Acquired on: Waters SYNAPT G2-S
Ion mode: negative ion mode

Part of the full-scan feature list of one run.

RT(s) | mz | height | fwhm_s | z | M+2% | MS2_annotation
390 | 162.023 | 2.9e3 | 38 | - | - |
390 | 463.254 | 2.9e3 | 25 | - | - |
390 | 417.177 | 2.6e3 | 21 | - | - |
390 | 377.218 | 2.4e3 | 21 | - | - |
390 | 478.216 | 2.3e3 | 42 | - | - |
390 | 211.134 | 2.2e3 | 29 | - | - |
390 | 501.234 | 1.9e3 | 21 | - | - |
395 | 389.182 | 1.4e5 | 17 | 1 | - |
395 | 329.161 | 9.5e4 | 17 | 1 | - |
395 | 479.229 | 7.3e4 | 33 | 1 | - |
395 | 429.213 | 4.3e4 | 17 | 1 | - |
395 | 525.270 | 4.0e4 | 17 | - | - |
395 | 411.202 | 3.9e4 | 17 | 1 | - |
395 | 175.025 | 2.2e4 | 33 | 1 | - |
395 | 505.265 | 1.8e4 | 17 | 1 | - |
395 | 411.164 | 1.2e4 | 17 | - | - |
395 | 407.192 | 1.0e4 | 21 | - | - |
395 | 413.182 | 8.9e3 | 34 | 1 | - |
395 | 523.255 | 8.3e3 | 25 | - | - |
395 | 411.127 | 8.1e3 | 17 | 1 | - |
395 | 369.175 | 7.4e3 | 17 | - | - |
395 | 624.338 | 7.4e3 | 21 | - | - |
395 | 397.148 | 6.1e3 | 22 | - | - |
395 | 225.113 | 5.5e3 | 33 | - | - |
395 | 627.338 | 5.0e3 | 21 | - | - |
395 | 443.192 | 3.7e3 | 29 | - | - |
395 | 331.139 | 3.6e3 | 17 | - | - |
395 | 497.200 | 3.6e3 | 17 | - | - |
395 | 610.360 | 3.4e3 | 36 | - | - |
395 | 387.239 | 3.2e3 | 25 | - | - |
395 | 313.166 | 2.9e3 | 22 | - | - |
395 | 427.161 | 2.8e3 | 38 | - | - |
395 | 471.224 | 2.5e3 | 38 | - | - |
395 | 379.213 | 2.3e3 | 25 | - | - |
395 | 473.203 | 1.6e3 | 66 | - | - |
399 | 352.086 | 1.5e5 | 25 | - | - | C16H18NO6S-
399 | 415.197 | 4.9e4 | 17 | 1 | - |
399 | 272.129 | 2.5e4 | 25 | 1 | - |
399 | 507.224 | 1.1e4 | 21 | - | - |
399 | 511.255 | 9.4e3 | 17 | 1 | - |
399 | 215.129 | 7.4e3 | 12 | - | - |
399 | 611.344 | 6.9e3 | 42 | - | - |
399 | 437.180 | 6.5e3 | 17 | - | - |
399 | 485.239 | 3.6e3 | 25 | 1 | - |
399 | 643.370 | 2.6e3 | 21 | - | - |
399 | 530.297 | 2.4e3 | 21 | - | - |
399 | 483.185 | 2.3e3 | 21 | - | - |
399 | 181.124 | 1.7e3 | 25 | - | - |
399 | 315.181 | 1.6e3 | 21 | - | - |
404 | 427.197 | 5.4e4 | 21 | 1 | - |
404 | 249.113 | 1.5e4 | 24 | - | - |
404 | 227.129 | 1.3e4 | 21 | - | - |
404 | 462.286 | 1.1e4 | 29 | 1 | - |
404 | 526.248 | 9.6e3 | 12 | 1 | - |
404 | 532.312 | 9.6e3 | 21 | - | - |
404 | 581.297 | 7.3e3 | 12 | - | - |
404 | 495.186 | 7.0e3 | 16 | - | - |
404 | 623.343 | 6.7e3 | 25 | - | - |
404 | 530.268 | 2.8e3 | 21 | - | - |
404 | 405.212 | 2.4e3 | 25 | - | - |
404 | 237.113 | 1.9e3 | 24 | - | - |
404 | 391.233 | 1.6e3 | 29 | - | - |
407 | 435.224 | 5.3e4 | 17 | - | - |
407 | 481.208 | 2.3e4 | 17 | 1 | - |
407 | 271.156 | 1.8e4 | 17 | - | - |
407 | 592.349 | 1.5e4 | 16 | - | - |
407 | 457.207 | 6.7e3 | 25 | 1 | - |
407 | 503.191 | 3.4e3 | 38 | - | - |
407 | 441.176 | 3.1e3 | 16 | - | - |
407 | 293.138 | 2.6e3 | 34 | - | - |
407 | 441.140 | 2.4e3 | 29 | - | - |
407 | 515.286 | 1.7e3 | 51 | - | - |
411 | 407.281 | 5.2e5 | 16 | - | - | C24H39O5-
411 | 565.302 | 8.2e4 | 16 | 1 | - |
411 | 331.177 | 5.3e4 | 12 | - | - |
411 | 419.193 | 5.7e3 | 16 | - | - |
411 | 459.224 | 5.4e3 | 21 | 1 | - |
411 | 263.128 | 4.5e3 | 25 | - | - |
411 | 488.193 | 2.7e3 | 29 | - | - |
411 | 441.249 | 2.3e3 | 37 | - | - |
416 | 567.318 | 2.7e5 | 21 | 1 | 6 |
416 | 429.177 | 4.3e4 | 17 | - | - |
416 | 511.218 | 1.0e4 | 12 | - | - |
416 | 613.359 | 8.9e3 | 17 | - | - |
416 | 467.265 | 7.5e3 | 17 | 1 | - |
416 | 343.176 | 6.7e3 | 21 | 1 | - |
416 | 641.354 | 6.7e3 | 29 | - | - |
416 | 625.352 | 4.5e3 | 29 | - | - |
416 | 483.221 | 3.3e3 | 29 | 1 | - |
416 | 495.223 | 3.3e3 | 17 | - | - |
416 | 431.228 | 3.3e3 | 29 | - | - |
416 | 401.218 | 2.6e3 | 17 | - | - |
416 | 317.161 | 2.5e3 | 21 | - | - |
419 | 403.249 | 5.2e4 | 29 | - | - |
419 | 511.291 | 4.7e4 | 17 | - | - |
419 | 367.159 | 3.8e4 | 17 | - | - |
419 | 528.264 | 3.7e4 | 24 | 1 | 10 | C26H42NO8S-
419 | 550.245 | 6.0e3 | 21 | - | - |
419 | 441.211 | 4.8e3 | 42 | - | - |
419 | 226.145 | 3.6e3 | 17 | - | - |
419 | 473.241 | 3.2e3 | 13 | - | - |
419 | 251.128 | 2.8e3 | 25 | - | - |
419 | 241.145 | 2.5e3 | 29 | - | - |
419 | 455.265 | 1.6e3 | 41 | 1 | - |
419 | 457.245 | 1.6e3 | 41 | - | - |
424 | 417.213 | 1.9e5 | 17 | 1 | - |
424 | 627.375 | 5.1e4 | 17 | 1 | 8 |
424 | 391.197 | 4.2e4 | 12 | 1 | - |
424 | 345.155 | 3.5e4 | 17 | - | - |
424 | 439.195 | 2.0e4 | 20 | 1 | - |
424 | 267.124 | 1.8e4 | 22 | - | - |
424 | 461.239 | 1.5e4 | 29 | 1 | 103 |
424 | 193.036 | 1.1e4 | 17 | - | - |
424 | 625.359 | 8.4e3 | 21 | 1 | - |
424 | 487.255 | 6.5e3 | 17 | 1 | - |
424 | 509.238 | 5.7e3 | 17 | - | - |
424 | 229.145 | 3.8e3 | 17 | - | - |
424 | 409.186 | 2.3e3 | 17 | - | - |
424 | 507.183 | 2.1e3 | 25 | - | - |
428 | 465.249 | 5.5e5 | 13 | 1 | - | C25H37O8-
428 | 405.265 | 4.6e4 | 25 | - | - | C24H37O5-
428 | 533.237 | 4.3e4 | 20 | - | - |
428 | 413.218 | 2.6e4 | 17 | 1 | 5 |
428 | 369.156 | 1.1e4 | 17 | - | - |
428 | 455.229 | 1.1e4 | 17 | 1 | - |
428 | 425.181 | 4.3e3 | 17 | - | - |
433 | 369.174 | 2.2e5 | 12 | 1 | 6 |
433 | 448.307 | 2.8e4 | 15 | - | - | C26H42NO5-
433 | 607.348 | 1.7e4 | 15 | 1 | 13 |
433 | 509.275 | 1.6e4 | 20 | - | - |
433 | 257.176 | 6.3e3 | 20 | - | - |
433 | 516.294 | 3.9e3 | 15 | 1 | 13 |
433 | 345.192 | 2.9e3 | 32 | - | - |
436 | 471.242 | 8.0e4 | 12 | 1 | - | C24H39O7S-
436 | 511.255 | 2.0e4 | 17 | 1 | - |
436 | 419.227 | 1.5e4 | 25 | 1 | 107 |
436 | 443.228 | 1.2e4 | 17 | 1 | - |
436 | 253.145 | 8.0e3 | 17 | - | - |
436 | 357.192 | 3.6e3 | 17 | - | - |
436 | 621.327 | 3.4e3 | 12 | - | - |
436 | 353.233 | 2.8e3 | 20 | - | - |
440 | 567.317 | 9.1e4 | 12 | 1 | - |
440 | 446.291 | 1.3e4 | 25 | - | - |
440 | 499.291 | 3.7e3 | 15 | - | - |
445 | 489.271 | 2.8e4 | 17 | 1 | - |
445 | 611.381 | 1.3e4 | 17 | 1 | 5 |
445 | 224.062 | 5.8e3 | 33 | 2 | - |
445 | 493.281 | 3.4e3 | 17 | - | - |
448 | 407.281 | 8.5e4 | 17 | - | - | C24H39O5-
448 | 395.208 | 1.4e4 | 17 | 1 | - |
448 | 445.245 | 4.4e3 | 24 | 1 | - |
448 | 453.213 | 4.4e3 | 21 | - | - |
448 | 243.161 | 2.8e3 | 28 | - | - |
448 | 427.216 | 2.6e3 | 28 | - | - |
448 | 459.260 | 2.3e3 | 21 | - | - |
448 | 335.187 | 2.2e3 | 21 | - | - |
448 | 269.175 | 2.1e3 | 17 | - | - |
448 | 463.194 | 2.1e3 | 17 | - | - |
448 | 359.207 | 1.6e3 | 25 | - | - |
453 | 491.286 | 2.2e4 | 20 | - | - |
453 | 513.270 | 1.3e4 | 17 | - | - |
453 | 471.260 | 3.6e3 | 21 | 1 | - |
453 | 183.139 | 2.0e3 | 37 | - | - |
456 | 253.145 | 4.5e4 | 24 | - | - |
456 | 373.187 | 5.1e3 | 20 | - | - |
456 | 381.230 | 1.9e3 | 20 | - | - |
456 | 361.224 | 1.7e3 | 17 | - | - |
461 | 611.381 | 3.6e3 | 15 | - | - |
461 | 447.261 | 2.8e3 | 15 | 1 | - |
465 | 267.124 | 2.7e4 | 20 | - | - |
468 | 325.185 | 2.3e4 | 36 | 1 | 4 | C18H29O3S-
468 | 591.354 | 1.3e4 | 12 | 1 | - |
473 | 397.224 | 1.1e4 | 16 | 1 | - |
473 | 293.180 | 9.2e3 | 20 | 1 | 5 |
481 | 265.148 | 2.9e3 | 101 | - | - |
489 | 447.238 | 5.5e3 | 20 | - | - |
489 | 595.384 | 2.0e3 | 33 | - | - |
493 | 455.247 | 2.0e3 | 15 | 1 | - |
513 | 573.181 | 2.3e3 | 16 | 1 | - |
529 | 319.228 | 1.7e3 | 28 | 1 | - |
546 | 462.298 | 4.7e4 | 12 | 1 | - | C23H45NO6P-
546 | 299.259 | 5.4e3 | 15 | 1 | - |
549 | 552.366 | 5.1e4 | 12 | 1 | - |
549 | 492.345 | 2.5e4 | 12 | - | - |
549 | 550.351 | 4.7e3 | 35 | 1 | - |
549 | 490.329 | 2.9e3 | 17 | 1 | - |
561 | 339.200 | 1.5e4 | 40 | 1 | 6 |
569 | 116.929 | 2.5e4 | 169 | - | - |
569 | 117.929 | 3.1e3 | 174 | - | - |
569 | 216.854 | 1.7e3 | 37 | - | - |
574 | 464.315 | 6.9e4 | 12 | - | - |
574 | 307.195 | 2.8e3 | 40 | 1 | - |
574 | 271.229 | 2.1e3 | 12 | - | - |
574 | 194.906 | 1.9e3 | 73 | - | - |
578 | 274.886 | 2.2e3 | 85 | 1 | - |
581 | 403.159 | 1.9e4 | 12 | 1 | - |
581 | 303.233 | 1.8e4 | 12 | - | - |
581 | 580.399 | 2.2e3 | 12 | 1 | - |
598 | 200.859 | 3.2e3 | 80 | - | - |
598 | 238.837 | 2.9e3 | 23 | - | - |
598 | 431.192 | 2.6e3 | 20 | 1 | 39 |
598 | 337.206 | 2.1e3 | 45 | 1 | - |
606 | 355.159 | 5.9e4 | 12 | 1 | - |
609 | 381.175 | 6.1e5 | 12 | - | - |
609 | 134.895 | 7.3e3 | 36 | - | - |
618 | 100.934 | 7.4e3 | 192 | - | - |
622 | 265.148 | 3.5e4 | 28 | 1 | 5 | C12H25O4S-
626 | 297.153 | 5.6e3 | 45 | 1 | 6 |
626 | 333.136 | 1.8e3 | 23 | 1 | - |
634 | 144.924 | 5.6e3 | 129 | - | - |
642 | 383.190 | 9.1e3 | 16 | - | - |
738 | 321.174 | 6.9e3 | 33 | 1 | - |
771 | 311.169 | 2.1e4 | 48 | 1 | 6 | C17H27O3S-
778 | 309.175 | 3.6e3 | 28 | 1 | - |
791 | 379.156 | 2.0e3 | 53 | - | - |
795 | 788.766 | 2.9e3 | 20 | 1 | 34 |
795 | 416.882 | 2.9e3 | 32 | - | - |
795 | 720.780 | 2.6e3 | 17 | - | - |
795 | 568.831 | 2.5e3 | 25 | - | - |
795 | 348.895 | 2.3e3 | 20 | - | - |
795 | 500.844 | 2.2e3 | 20 | - | - |
795 | 136.892 | 2.1e3 | 133 | - | - |
799 | 248.960 | 3.9e4 | 20 | - | - |
799 | 112.986 | 3.1e4 | 20 | - | - |
799 | 316.947 | 3.0e4 | 20 | - | - |
799 | 180.973 | 1.3e4 | 20 | 1 | - |
799 | 772.792 | 5.7e3 | 17 | 1 | - |
799 | 552.856 | 5.5e3 | 17 | 1 | 16 |
799 | 840.779 | 4.6e3 | 17 | 1 | - |
799 | 484.870 | 4.5e3 | 20 | - | - |
799 | 264.935 | 4.4e3 | 45 | - | - |
799 | 704.806 | 4.2e3 | 17 | - | - |
799 | 636.818 | 3.5e3 | 20 | - | - |
799 | 306.919 | 2.4e3 | 20 | - | - |
799 | 746.790 | 2.2e3 | 12 | - | - |
799 | 814.774 | 1.8e3 | 12 | - | - |
799 | 830.750 | 1.8e3 | 17 | - | - |
799 | 102.957 | 1.7e3 | 57 | - | - |
799 | 610.816 | 1.7e3 | 17 | - | - |
803 | 384.935 | 1.8e4 | 24 | - | - |
803 | 452.922 | 1.5e4 | 20 | - | - |
807 | 322.886 | 3.5e3 | 15 | - | - |
807 | 187.942 | 2.0e3 | 12 | - | - |
811 | 116.928 | 3.0e4 | 17 | - | - |
811 | 117.929 | 4.1e3 | 17 | - | - |
811 | 200.881 | 2.0e3 | 13 | - | - |
828 | 145.931 | 1.5e4 | 36 | - | - |
828 | 235.926 | 8.1e3 | 41 | 1 | - |
828 | 101.941 | 3.9e3 | 44 | 1 | - |
828 | 420.841 | 3.2e3 | 31 | 1 | - |
828 | 151.923 | 3.1e3 | 48 | - | - |
828 | 262.858 | 1.9e3 | 23 | - | - |
831 | 352.854 | 5.0e3 | 33 | 1 | 6 |
831 | 356.831 | 2.6e3 | 36 | - | - |
831 | 424.818 | 2.0e3 | 36 | - | - |
835 | 195.913 | 3.8e3 | 56 | - | - |
